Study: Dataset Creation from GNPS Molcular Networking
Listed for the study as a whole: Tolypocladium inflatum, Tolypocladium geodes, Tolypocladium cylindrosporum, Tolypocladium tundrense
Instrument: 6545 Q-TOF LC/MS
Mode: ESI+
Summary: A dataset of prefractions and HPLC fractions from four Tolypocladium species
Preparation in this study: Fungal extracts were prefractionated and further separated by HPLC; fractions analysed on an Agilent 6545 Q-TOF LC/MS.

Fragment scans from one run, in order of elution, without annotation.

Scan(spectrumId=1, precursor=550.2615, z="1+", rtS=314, MZ=np.array([60.043,359.167,406.981,465.203,478.245,486.166,506.237,533.307,550.263]), rel=np.array([8.3,3.1,8.5,3.2,5.2,3.4,4.2,15.7,100.0]))

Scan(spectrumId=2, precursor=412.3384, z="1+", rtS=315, MZ=np.array([282.907,412.339]), rel=np.array([2.7,100.0]))

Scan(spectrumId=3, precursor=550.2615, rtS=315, MZ=np.array([133.086,423.313,427.251,463.807,487.230,550.260]), rel=np.array([7.4,8.0,16.2,3.0,10.2,100.0]))

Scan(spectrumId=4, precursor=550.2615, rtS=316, MZ=np.array([133.086,199.130,201.091,213.147,309.207,401.250,403.200,435.802,506.840,509.315,522.262,522.328,550.264]), rel=np.array([23.1,23.0,7.6,31.4,3.5,16.2,22.8,15.7,16.8,30.3,32.5,1.2,100.0]))

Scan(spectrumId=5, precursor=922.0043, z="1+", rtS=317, MZ=np.array([747.392,788.120,789.055,814.959,888.997,922.008]), rel=np.array([9.9,3.7,7.2,22.3,12.3,100.0]))

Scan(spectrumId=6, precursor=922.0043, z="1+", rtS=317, MZ=np.array([229.918,238.954,244.171,321.929,339.944,399.138,415.209,439.284,454.950,456.952,502.203,508.256,516.278,543.960,564.964,594.293,602.285,617.335,624.261,642.258,661.286,675.980,676.240,677.974,789.982,790.993,902.402,922.001]), rel=np.array([7.6,100.0,48.3,19.5,20.7,30.3,35.9,41.0,73.0,19.6,38.8,39.5,25.3,35.0,59.6,14.3,58.9,17.1,14.2,81.8,13.9,52.1,4.3,34.4,44.0,8.6,8.8,28.9]))

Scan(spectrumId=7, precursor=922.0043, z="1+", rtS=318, MZ=np.array([668.218,822.652,838.356,860.046,876.441,904.742,922.007]), rel=np.array([9.3,14.2,4.4,9.7,4.9,15.4,100.0]))

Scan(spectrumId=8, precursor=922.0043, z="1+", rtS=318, MZ=np.array([141.102,293.059,337.226,376.103,743.419,746.306,789.321,789.975,830.339,864.344,865.432,918.991,922.013]), rel=np.array([24.8,12.7,21.2,34.9,17.2,24.9,5.2,9.1,48.0,12.1,54.9,69.5,100.0]))

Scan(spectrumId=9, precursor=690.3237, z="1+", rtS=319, MZ=np.array([149.013,230.846,271.121,272.115,460.277,601.760,634.272,690.328]), rel=np.array([62.2,24.7,25.9,100.0,37.7,56.4,36.5,42.8]))

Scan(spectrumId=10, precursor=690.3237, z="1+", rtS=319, MZ=np.array([72.082,115.085,222.108,271.108,282.918,336.187,395.174,411.198,449.162,466.201,500.025,554.254,589.306,605.289,674.317,676.337,678.329,690.319]), rel=np.array([33.5,71.2,53.2,64.5,30.3,52.1,73.4,60.2,41.3,49.7,19.8,47.9,20.5,45.1,68.0,100.0,44.9,31.6]))

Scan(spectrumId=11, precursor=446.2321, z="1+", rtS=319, MZ=np.array([336.190,336.231,363.090,380.727,381.921,382.234,383.242,446.235]), rel=np.array([4.3,13.0,3.3,13.0,6.4,36.9,14.7,100.0]))

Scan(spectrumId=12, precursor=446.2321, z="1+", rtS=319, MZ=np.array([126.124,137.069,210.120,279.171,296.197,297.178,336.227,339.105,364.222,365.225,382.232,382.289,383.185]), rel=np.array([71.9,28.8,49.0,52.6,6.3,49.2,54.9,20.0,90.5,19.5,100.0,5.8,3.0]))

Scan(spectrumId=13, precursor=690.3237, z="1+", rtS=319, MZ=np.array([175.130,279.095,587.696,620.222,626.190,642.699,682.835,685.344,690.321]), rel=np.array([16.8,1.8,2.6,11.8,10.2,6.5,21.2,14.8,100.0]))

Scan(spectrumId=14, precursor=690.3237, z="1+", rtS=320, MZ=np.array([84.083,120.080,167.086,184.091,293.148,402.204,447.213,529.364,531.374,572.299,589.293,591.281,605.289,672.994,674.331,676.343,690.321]), rel=np.array([32.7,36.8,23.5,31.5,15.2,8.2,51.7,66.9,24.2,25.6,100.0,16.4,19.4,6.6,22.9,77.6,52.3]))

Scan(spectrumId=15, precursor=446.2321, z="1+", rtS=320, MZ=np.array([89.058,300.192,336.233,382.159,382.232,382.302,382.845,383.237,384.241,401.229,446.231]), rel=np.array([8.8,0.7,5.0,2.2,26.5,1.0,1.8,14.6,2.1,6.1,100.0]))

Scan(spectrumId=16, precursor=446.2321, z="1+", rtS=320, MZ=np.array([122.060,210.119,211.130,260.120,270.808,350.207,358.232,364.224,382.227,383.233,384.234]), rel=np.array([20.3,14.5,21.2,30.8,14.4,12.1,2.7,100.0,52.4,18.0,18.6]))

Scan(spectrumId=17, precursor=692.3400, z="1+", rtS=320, MZ=np.array([201.145,495.135,510.397,546.304,591.299,605.302,676.331,692.338]), rel=np.array([3.7,4.7,5.2,13.0,25.3,22.3,5.5,100.0]))

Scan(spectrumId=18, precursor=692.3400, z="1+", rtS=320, MZ=np.array([70.067,239.128,261.156,271.112,369.166,426.227,433.193,481.236,556.324,582.820,588.296,589.297,590.302,591.310,605.257,605.300,606.302,607.291,656.310,676.014,676.347,677.346,678.347,678.519,692.346]), rel=np.array([10.4,9.6,7.2,12.0,21.5,17.3,22.0,9.3,13.9,5.0,14.5,9.4,7.1,20.8,23.2,68.3,29.9,12.3,6.7,8.7,100.0,58.4,37.1,3.4,26.1]))

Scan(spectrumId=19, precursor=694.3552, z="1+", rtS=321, MZ=np.array([634.584,665.332,676.340,677.343,694.355]), rel=np.array([1.1,1.4,2.6,1.7,100.0]))

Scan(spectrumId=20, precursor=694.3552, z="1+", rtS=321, MZ=np.array([81.031,86.097,102.090,197.129,253.101,271.113,272.116,375.235,428.202,450.255,505.249,585.314,590.310,591.324,618.292,676.341,677.298,677.344,678.356,694.355]), rel=np.array([2.8,7.1,6.0,4.3,1.7,3.1,4.5,1.5,7.1,2.7,1.8,2.2,1.7,3.6,4.0,13.7,2.0,3.3,3.5,100.0]))

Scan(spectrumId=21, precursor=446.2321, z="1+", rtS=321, MZ=np.array([73.083,169.136,285.201,312.179,382.234,383.233,431.205,446.232]), rel=np.array([8.2,1.4,3.0,7.6,47.7,2.4,7.6,100.0]))

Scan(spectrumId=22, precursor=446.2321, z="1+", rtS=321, MZ=np.array([96.041,110.056,184.082,265.144,282.011,293.755,307.188,308.156,310.179,333.208,336.192,336.232,337.227,348.221,364.221,368.219,382.239,383.241,431.204]), rel=np.array([23.0,72.4,35.5,78.3,20.0,16.8,86.9,100.0,3.9,11.7,75.3,47.7,6.9,20.6,48.5,23.1,76.4,28.7,13.6]))

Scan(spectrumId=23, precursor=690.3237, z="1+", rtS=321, MZ=np.array([86.096,221.080,622.292,632.162,672.301,674.332,682.291,690.320]), rel=np.array([13.7,2.7,5.2,6.2,7.5,2.0,6.1,100.0]))

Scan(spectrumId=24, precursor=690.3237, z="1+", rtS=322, MZ=np.array([86.095,107.046,135.041,216.029,253.101,271.114,363.879,383.158,406.299,445.254,448.092,460.555,478.220,502.255,557.270,574.269,587.292,589.305,591.433,605.270,605.301,606.300,631.340,633.281,676.339,690.323]), rel=np.array([17.2,29.3,58.0,2.4,17.2,54.2,18.4,12.0,21.0,16.0,17.2,12.5,13.8,9.8,10.9,8.8,8.5,37.6,8.0,21.1,66.2,14.6,12.6,22.9,19.9,100.0]))

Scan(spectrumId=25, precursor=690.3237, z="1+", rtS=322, MZ=np.array([93.029,141.052,202.934,271.116,290.107,301.165,315.145,340.143,342.165,352.172,358.162,393.182,405.184,405.871,423.197,436.237,461.214,473.223,499.287,507.215,527.258,555.259,577.096,587.288,605.303,674.335,676.341,690.320]), rel=np.array([22.8,55.4,100.0,35.5,34.4,14.0,19.5,14.2,34.5,12.3,48.2,39.0,59.8,23.3,13.5,44.8,16.5,60.7,13.7,43.0,13.2,20.9,14.4,45.8,61.4,27.5,22.1,27.5]))

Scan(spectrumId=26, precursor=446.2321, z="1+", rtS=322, MZ=np.array([172.145,279.171,318.875,336.226,356.774,382.234,383.241,446.232]), rel=np.array([5.1,4.9,20.5,5.7,7.6,37.9,6.0,100.0]))

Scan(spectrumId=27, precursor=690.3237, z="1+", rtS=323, MZ=np.array([145.047,340.153,589.314,599.321,605.297,664.715,690.323]), rel=np.array([9.4,7.9,0.7,6.8,5.3,11.0,100.0]))

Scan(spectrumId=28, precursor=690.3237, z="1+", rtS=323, MZ=np.array([59.048,72.079,163.072,191.117,207.098,222.087,239.147,247.274,268.185,298.138,341.157,387.992,449.217,451.229,478.223,508.060,546.281,556.262,589.300,605.295,606.298,607.306,615.281,657.316,676.341,676.493,690.323]), rel=np.array([13.2,19.5,16.2,9.1,4.8,2.1,5.6,1.1,1.8,16.3,15.9,12.3,8.7,18.6,10.8,11.6,3.8,3.7,18.0,43.6,5.5,8.6,3.0,7.4,31.4,6.6,100.0]))

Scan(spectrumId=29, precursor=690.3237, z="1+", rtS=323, MZ=np.array([67.053,73.027,154.085,161.091,165.008,173.054,260.145,264.854,264.915,272.174,290.112,324.131,341.156,364.163,376.114,396.226,422.186,430.204,526.269,587.291,588.291,605.295,606.307,676.340]), rel=np.array([50.0,31.6,29.4,86.4,51.0,33.8,61.1,92.9,4.6,4.7,35.5,15.5,22.0,16.0,54.9,31.8,37.1,20.3,65.0,23.9,7.4,100.0,47.2,71.8]))

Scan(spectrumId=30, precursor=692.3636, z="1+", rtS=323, MZ=np.array([73.065,86.096,271.119,314.072,328.144,341.157,465.953,518.243,587.283,589.307,590.310,592.279,604.086,605.298,606.298,607.308,618.319,650.350,674.334,676.341,677.018,677.347]), rel=np.array([13.8,18.4,24.8,23.6,4.8,12.4,22.9,29.2,33.3,13.6,19.8,20.5,4.2,100.0,6.2,38.7,9.2,13.9,19.3,53.5,3.4,14.2]))

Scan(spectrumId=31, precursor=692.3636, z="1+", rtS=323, MZ=np.array([161.058,183.124,205.130,205.167,250.152,271.114,326.139,335.185,343.134,374.171,376.127,392.123,393.191,445.264,449.111,456.211,461.205,508.226,515.237,516.242,545.272,587.284,587.329,605.290,607.287,619.261,676.346,677.348]), rel=np.array([16.7,13.5,14.4,5.6,14.0,100.0,18.3,17.5,10.4,4.2,9.0,10.1,7.2,4.3,5.6,6.5,14.1,12.6,8.3,7.6,4.3,14.0,5.5,9.1,3.9,7.4,20.8,34.9]))

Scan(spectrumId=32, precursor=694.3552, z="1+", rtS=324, MZ=np.array([271.112,272.117,292.117,359.227,450.292,518.354,519.252,576.300,591.315,638.722,676.348,676.430,677.352,694.353]), rel=np.array([14.7,4.8,1.8,3.9,2.9,0.8,1.5,3.1,3.3,2.2,11.1,2.0,6.1,100.0]))

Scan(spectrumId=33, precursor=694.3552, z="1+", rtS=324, MZ=np.array([141.052,159.090,173.057,196.111,271.112,272.178,278.148,292.875,294.143,360.195,460.210,518.255,540.284,549.186,592.313,605.295,658.342,676.909,678.356,678.393,694.353]), rel=np.array([12.9,6.2,34.9,14.6,100.0,35.4,10.8,23.4,7.4,7.3,8.0,20.8,7.2,17.6,3.9,19.8,5.9,4.1,8.6,4.4,60.7]))

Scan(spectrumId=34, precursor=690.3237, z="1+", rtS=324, MZ=np.array([134.087,177.110,261.124,313.058,342.195,373.873,478.216,591.097,591.777,626.921,690.323]), rel=np.array([11.9,10.5,4.6,8.4,3.2,13.3,3.8,1.7,8.7,6.9,100.0]))

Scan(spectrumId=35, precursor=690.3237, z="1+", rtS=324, MZ=np.array([89.061,159.013,249.020,253.117,253.151,255.123,265.160,478.224,479.196,479.221,534.273,567.245,587.182,589.314,590.265,601.277,605.301,672.298,675.299,676.346,690.322]), rel=np.array([44.4,13.7,24.6,13.3,9.4,11.5,13.4,22.6,9.6,4.9,7.5,1.0,3.8,8.3,11.0,4.3,39.9,19.3,10.6,16.1,100.0]))

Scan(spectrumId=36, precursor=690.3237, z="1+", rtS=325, MZ=np.array([70.066,72.080,95.049,101.105,120.079,123.041,141.052,209.259,217.933,253.102,265.111,271.117,290.111,294.177,369.161,423.198,428.178,432.211,446.272,529.878,555.267,556.267,583.277,589.154,605.290,618.328,676.348,690.322]), rel=np.array([48.6,75.7,20.9,37.4,89.4,5.2,22.5,13.8,25.9,35.6,20.3,11.9,28.0,45.2,66.5,21.4,25.6,100.0,11.0,25.5,18.6,83.4,2.9,15.2,17.1,10.4,67.0,17.7]))

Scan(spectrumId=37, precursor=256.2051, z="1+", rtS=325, MZ=np.array([158.029,186.921,256.205]), rel=np.array([10.4,11.0,100.0]))

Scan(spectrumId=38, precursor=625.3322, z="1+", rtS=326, MZ=np.array([365.192,547.287,549.411,583.281,583.340,597.681,625.332]), rel=np.array([3.5,5.6,4.1,7.7,1.0,6.9,100.0]))

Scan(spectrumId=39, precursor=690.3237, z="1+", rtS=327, MZ=np.array([67.014,73.028,95.008,135.043,148.004,160.108,230.121,242.121,253.102,347.717,387.174,478.207,495.242,518.256,528.233,606.304,625.344,656.309,672.323,674.326,675.325,676.367,690.321]), rel=np.array([17.2,60.9,100.0,9.0,80.7,32.7,6.0,33.3,40.2,11.5,26.4,35.9,12.7,54.2,12.7,20.6,41.9,35.7,18.3,22.7,33.0,16.1,60.4]))

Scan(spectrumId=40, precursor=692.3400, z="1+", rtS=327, MZ=np.array([173.077,199.096,270.718,595.370,625.321,692.331]), rel=np.array([19.6,20.6,20.8,78.3,60.4,100.0]))

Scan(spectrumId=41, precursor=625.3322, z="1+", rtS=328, MZ=np.array([168.080,472.170,547.283,548.300,589.188,616.834,622.249,625.331]), rel=np.array([4.9,1.8,6.0,1.6,4.3,3.0,2.2,100.0]))

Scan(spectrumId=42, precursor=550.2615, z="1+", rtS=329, MZ=np.array([81.070,155.070,259.862,346.164,385.173,418.748,483.030,550.259]), rel=np.array([9.6,12.0,6.2,12.3,24.6,4.4,8.4,100.0]))

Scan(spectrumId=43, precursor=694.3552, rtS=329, MZ=np.array([123.043,265.166,271.112,579.177,675.807,686.845,694.359]), rel=np.array([13.7,15.9,35.0,33.0,9.8,2.4,100.0]))

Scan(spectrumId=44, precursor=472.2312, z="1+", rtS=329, MZ=np.array([107.046,216.062,216.264,230.079,244.094,258.118,281.203,284.128,299.128,301.194,340.137,340.186,341.191,342.199,397.160,415.257]), rel=np.array([8.3,88.7,7.9,28.6,7.2,22.4,16.3,8.4,3.5,14.4,20.8,100.0,31.9,24.4,9.0,13.4]))

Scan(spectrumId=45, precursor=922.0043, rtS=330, MZ=np.array([454.925,520.294,533.246,565.972,639.232,657.318,868.876,903.901,922.013]), rel=np.array([12.7,3.8,4.5,4.3,4.0,5.8,14.9,12.5,100.0]))

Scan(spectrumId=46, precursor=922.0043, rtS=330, MZ=np.array([133.084,186.082,221.136,238.952,259.107,263.105,318.119,465.257,555.678,830.343,868.958,890.750,922.008]), rel=np.array([13.5,8.9,4.1,4.9,11.4,3.9,11.9,20.0,8.8,45.0,11.4,3.9,100.0]))

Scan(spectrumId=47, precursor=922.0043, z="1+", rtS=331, MZ=np.array([86.097,625.376,730.326,839.857,922.008]), rel=np.array([24.0,7.0,18.2,5.1,100.0]))

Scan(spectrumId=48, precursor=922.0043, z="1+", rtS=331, MZ=np.array([89.059,133.087,227.001,236.964,428.214,563.966,572.007,770.689,770.777,789.985,840.441,858.462,880.451,901.404,922.009]), rel=np.array([6.2,12.4,6.1,5.4,7.4,15.5,5.7,21.5,0.8,2.9,2.4,2.6,7.9,7.9,100.0]))

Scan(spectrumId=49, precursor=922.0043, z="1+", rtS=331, MZ=np.array([70.064,90.981,151.941,158.963,158.989,210.090,265.138,291.936,298.213,321.925,448.070,474.946,565.952,640.303,677.975,787.409,789.991,842.346,922.009]), rel=np.array([72.9,13.4,26.8,34.3,17.9,19.0,21.5,9.1,5.1,9.6,31.1,18.9,28.1,13.9,59.0,14.1,81.1,44.0,100.0]))

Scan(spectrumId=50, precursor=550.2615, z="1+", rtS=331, MZ=np.array([67.014,89.059,115.959,155.073,173.077,228.096,262.919,391.938,454.364,486.226,522.265,550.262]), rel=np.array([8.8,25.4,8.8,16.5,3.2,9.4,8.6,8.9,17.6,11.4,1.5,100.0]))

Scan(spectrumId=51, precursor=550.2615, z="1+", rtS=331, MZ=np.array([69.033,87.046,104.079,166.106,189.089,214.146,265.141,331.153,382.828,452.360,471.287,472.380,479.242,506.229,506.573,507.232,550.260]), rel=np.array([100.0,23.1,4.2,18.7,10.6,11.0,16.7,5.5,3.8,4.1,5.5,17.7,59.5,5.1,4.9,8.0,43.3]))
